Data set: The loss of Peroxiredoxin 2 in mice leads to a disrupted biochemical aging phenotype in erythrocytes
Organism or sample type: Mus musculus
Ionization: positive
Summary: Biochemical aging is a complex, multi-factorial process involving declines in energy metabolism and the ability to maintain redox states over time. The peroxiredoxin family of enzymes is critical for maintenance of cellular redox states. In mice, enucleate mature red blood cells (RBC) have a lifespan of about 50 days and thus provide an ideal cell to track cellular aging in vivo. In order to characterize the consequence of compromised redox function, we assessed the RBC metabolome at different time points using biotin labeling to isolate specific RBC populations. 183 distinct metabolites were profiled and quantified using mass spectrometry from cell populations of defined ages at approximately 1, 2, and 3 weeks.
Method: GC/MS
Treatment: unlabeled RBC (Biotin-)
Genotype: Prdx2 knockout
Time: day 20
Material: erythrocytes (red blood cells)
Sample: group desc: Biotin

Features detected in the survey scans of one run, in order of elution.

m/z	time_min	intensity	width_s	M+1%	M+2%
206.1	14.79	2.3e5	3	-	-
117.4	14.79	8.2e4	1	-	-
428.5	14.80	8.6e4	2	-	-
120.1	14.80	7.6e4	2	-	-
415.8	14.80	6.7e4	2	-	-
97.1	14.80	8.9e4	3	-	-
106.8	14.81	8.6e4	1	-	-
129.3	14.81	1.1e5	1	-	-
204.5	14.81	9.3e4	5	-	-
339.7	14.81	6.8e4	2	-	-
146.6	14.82	2.0e5	2	-	-
355.2	14.82	1.4e5	3	-	-
295.1	14.82	6.4e4	1	-	-
149.2	14.82	1.6e5	1	-	-
203.6	14.82	7.9e4	1	-	-
239.1	14.82	6.4e4	2	-	-
143.2	14.82	6.4e4	1	-	-
95.3	14.82	1.2e5	2	-	-
145.3	14.82	7.0e4	3	-	-
267.4	14.83	1.5e5	1	-	-
313.2	14.84	7.9e4	3	-	-
76.0	14.85	6.8e4	1	-	-
401.1	14.85	8.9e4	2	-	-
314.2	14.85	6.5e4	1	-	-
194.1	14.85	6.2e4	3	-	-
299.2	14.86	1.1e5	2	-	-
129.1	14.86	1.1e5	4	-	-
218.9	14.86	8.3e4	2	-	-
132.2	14.86	8.0e4	5	-	-
269.1	14.86	7.0e4	1	-	-
205.4	14.86	2.0e5	5	-	-
204.5	14.86	1.1e5	3	-	-
146.7	14.87	2.1e5	2	-	-
428.7	14.87	9.0e4	2	-	-
132.6	14.87	1.3e5	2	-	-
280.2	14.87	1.1e5	2	-	-
250.8	14.87	8.1e4	1	-	-
249.2	14.88	1.1e5	1	-	-
210.1	14.88	8.1e4	2	-	-
278.9	14.88	7.0e4	2	-	-
